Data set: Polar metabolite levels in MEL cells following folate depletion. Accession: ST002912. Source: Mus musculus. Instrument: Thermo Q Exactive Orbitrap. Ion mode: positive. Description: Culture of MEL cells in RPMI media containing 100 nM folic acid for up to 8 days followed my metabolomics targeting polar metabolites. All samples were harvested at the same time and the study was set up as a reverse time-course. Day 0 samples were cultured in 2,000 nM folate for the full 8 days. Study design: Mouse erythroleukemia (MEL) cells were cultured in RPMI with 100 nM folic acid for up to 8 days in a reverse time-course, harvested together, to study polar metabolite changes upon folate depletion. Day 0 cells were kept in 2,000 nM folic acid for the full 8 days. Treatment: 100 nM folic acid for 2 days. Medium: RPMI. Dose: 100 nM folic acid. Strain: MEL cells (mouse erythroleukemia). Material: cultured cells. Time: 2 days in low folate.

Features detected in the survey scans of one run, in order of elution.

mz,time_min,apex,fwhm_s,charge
168.077,8.36,1.0e5,28,-
245.113,8.36,9.0e4,14,-
418.067,8.36,9.0e4,9,-
227.102,8.36,8.7e4,28,-
464.373,8.36,8.6e4,62,-
373.013,8.36,8.2e4,13,-
375.223,8.36,7.8e4,10,-
358.233,8.36,7.2e4,22,-
503.030,8.38,1.0e5,10,-
173.021,8.40,5.6e5,14,-
234.997,8.40,4.0e5,14,-
362.119,8.40,1.8e5,26,-
351.031,8.40,1.7e5,14,-
285.013,8.42,2.9e5,10,-
258.073,8.42,2.5e5,11,-
515.090,8.42,1.2e5,8,-
537.072,8.42,8.4e4,9,-
164.995,8.44,6.9e5,16,-
251.981,8.44,8.1e4,9,-
221.113,8.44,7.8e4,11,-
273.054,8.45,1.0e5,13,-
284.196,8.47,7.1e5,55,1
345.187,8.47,3.8e5,16,1
106.086,8.47,3.5e5,28,-
666.131,8.47,2.9e5,16,-
218.048,8.47,2.8e5,21,-
279.159,8.47,2.6e5,92,-
364.135,8.47,2.4e5,32,-
330.129,8.47,2.4e5,14,1
226.180,8.47,2.4e5,76,-
343.161,8.47,1.6e5,35,-
375.187,8.47,1.6e5,11,-
252.144,8.47,1.3e5,37,-
374.155,8.47,1.3e5,14,-
352.117,8.47,1.3e5,18,-
596.076,8.47,1.2e5,14,-
419.213,8.47,1.1e5,10,-
205.068,8.47,1.1e5,14,-
289.248,8.47,1.0e5,64,-
432.387,8.47,8.1e4,58,-
325.034,8.47,7.6e4,11,-
176.092,8.47,7.0e4,23,-
260.160,8.49,5.9e5,11,1
358.042,8.49,2.2e5,16,-
441.154,8.49,1.0e5,15,-
222.997,8.51,3.1e5,14,-
136.062,8.51,3.1e5,78,-
158.154,8.51,2.5e5,71,-
244.190,8.51,2.1e5,74,-
90.055,8.51,1.8e5,16,-
218.042,8.51,1.8e5,11,-
146.027,8.51,1.7e5,25,-
292.025,8.51,1.5e5,13,-
140.995,8.51,1.3e5,14,-
167.061,8.51,1.3e5,62,-
277.199,8.51,1.0e5,63,-
150.112,8.51,9.2e4,60,-
747.607,8.51,8.5e4,14,-
248.137,8.51,8.4e4,9,-
298.032,8.51,7.9e4,9,-
733.556,8.51,7.6e4,11,-
170.117,8.51,6.9e4,51,-
298.096,8.55,1.8e5,33,-
348.139,8.57,8.6e5,14,1
327.129,8.57,2.0e5,14,-
372.083,8.57,8.9e4,9,-
474.255,8.57,8.8e4,15,-
214.032,8.59,8.5e5,23,-
260.171,8.59,7.8e5,11,-
174.087,8.59,5.9e5,16,-
395.159,8.59,3.3e5,7,-
257.153,8.59,2.7e5,9,-
147.076,8.59,2.4e5,21,-
246.073,8.59,2.3e5,14,-
230.006,8.59,2.2e5,11,-
236.112,8.59,2.1e5,14,-
250.050,8.59,1.7e5,23,-
190.071,8.59,1.1e5,14,-
246.133,8.59,1.0e5,64,-
270.119,8.59,1.0e5,16,-
295.113,8.59,9.9e4,14,-
174.076,8.59,9.7e4,11,-
274.187,8.59,9.3e4,11,-
228.123,8.59,8.0e4,58,-
265.139,8.59,7.5e4,14,-
267.072,8.61,9.6e4,15,-
350.101,8.63,5.7e5,9,1
375.198,8.63,4.7e5,24,1
247.092,8.63,4.2e5,14,-
322.106,8.63,3.9e5,11,1
120.065,8.63,3.6e5,7,-
192.086,8.63,2.8e5,11,-
405.197,8.63,2.8e5,17,1
248.016,8.63,2.7e5,14,-
207.061,8.63,2.5e5,21,-
156.984,8.63,2.4e5,23,-
173.056,8.63,2.4e5,18,-
313.983,8.63,2.3e5,9,1
230.990,8.63,2.2e5,11,-
289.048,8.63,2.1e5,23,-
139.050,8.63,1.8e5,71,-
236.058,8.63,1.7e5,21,-
233.046,8.63,1.6e5,9,-
336.325,8.63,1.4e5,6,1
117.954,8.63,1.3e5,11,-
137.046,8.63,1.3e5,25,-
344.206,8.63,1.1e5,22,-
280.065,8.63,1.0e5,15,-
132.984,8.63,1.0e5,14,-
264.118,8.63,9.5e4,8,-
254.175,8.63,8.5e4,11,-
188.092,8.63,8.4e4,37,-
244.118,8.63,8.3e4,28,-
263.146,8.65,1.4e5,14,-
310.310,8.65,1.2e5,12,-
426.140,8.65,7.2e4,11,-
359.092,8.65,7.0e4,10,-
337.160,8.66,6.2e5,12,1
230.113,8.66,4.9e5,14,-
144.029,8.66,3.6e5,16,-
215.016,8.66,3.3e5,14,-
233.026,8.66,2.9e5,9,-
314.084,8.66,2.7e5,12,-
314.034,8.66,2.6e5,11,-
248.112,8.66,2.5e5,14,-
329.105,8.66,2.4e5,11,-
362.101,8.66,2.2e5,10,-
219.097,8.66,1.7e5,11,-
384.149,8.66,1.7e5,15,-
346.124,8.66,1.6e5,13,-
663.453,8.66,1.5e5,14,-
285.082,8.66,1.2e5,15,-
332.044,8.66,1.1e5,8,-
189.050,8.66,1.1e5,11,-
408.079,8.66,9.6e4,11,-
124.039,8.66,9.1e4,11,-
275.135,8.66,7.7e4,13,-
311.185,8.66,7.5e4,9,-
312.986,8.66,7.4e4,7,-
313.037,8.66,7.0e4,9,-
296.023,8.66,7.0e4,9,-
313.069,8.66,6.9e4,9,-
228.071,8.70,8.5e5,9,-
301.074,8.70,8.4e5,10,-
360.139,8.70,7.5e5,11,1
191.066,8.70,5.4e5,18,-
308.090,8.70,3.6e5,16,1
474.103,8.70,3.0e5,11,1
241.031,8.70,2.7e5,9,-
231.097,8.70,2.7e5,14,-
191.102,8.70,2.7e5,11,-
720.018,8.70,2.5e5,14,-
414.177,8.70,2.4e5,12,-
398.109,8.70,2.2e5,9,-
157.013,8.70,2.1e5,11,-
80.948,8.70,1.7e5,14,-
128.034,8.70,1.6e5,11,-
175.024,8.70,1.5e5,9,-
176.055,8.70,1.5e5,9,-
215.066,8.70,1.3e5,9,-
129.018,8.70,1.2e5,9,-
343.005,8.70,1.1e5,16,-
714.027,8.70,9.9e4,9,-
439.218,8.70,9.7e4,14,-
240.142,8.70,9.6e4,64,-
397.044,8.70,9.2e4,7,-
126.034,8.70,8.9e4,9,-
341.008,8.70,8.7e4,11,-
271.226,8.70,8.2e4,9,-
490.119,8.70,7.9e4,10,-
172.097,8.70,7.9e4,9,-
263.164,8.70,7.4e4,5,-
269.976,8.70,7.4e4,7,-
397.113,8.70,7.0e4,7,-
290.002,8.70,7.0e4,7,-
386.145,8.72,3.0e5,14,-
380.047,8.72,1.6e5,9,-
287.043,8.74,8.4e5,14,-
707.074,8.74,8.0e5,14,-
292.102,8.74,7.5e5,14,1
111.008,8.74,5.1e5,14,-
721.054,8.74,4.7e5,16,-
144.065,8.74,4.6e5,16,-
181.037,8.74,3.3e5,14,-
495.062,8.74,2.9e5,5,-
344.041,8.74,2.8e5,12,-
79.229,8.74,2.6e5,11,-
554.053,8.74,2.4e5,11,-
79.007,8.74,2.3e5,14,-
552.060,8.74,2.0e5,9,-
311.090,8.74,2.0e5,8,-
219.061,8.74,1.7e5,11,-
170.958,8.74,1.6e5,18,-
382.117,8.74,1.2e5,9,-
339.047,8.74,1.1e5,9,-
339.139,8.74,1.1e5,14,-
313.050,8.74,1.1e5,9,-
306.029,8.74,1.0e5,11,-
333.150,8.74,9.0e4,9,-
295.058,8.74,8.1e4,7,-
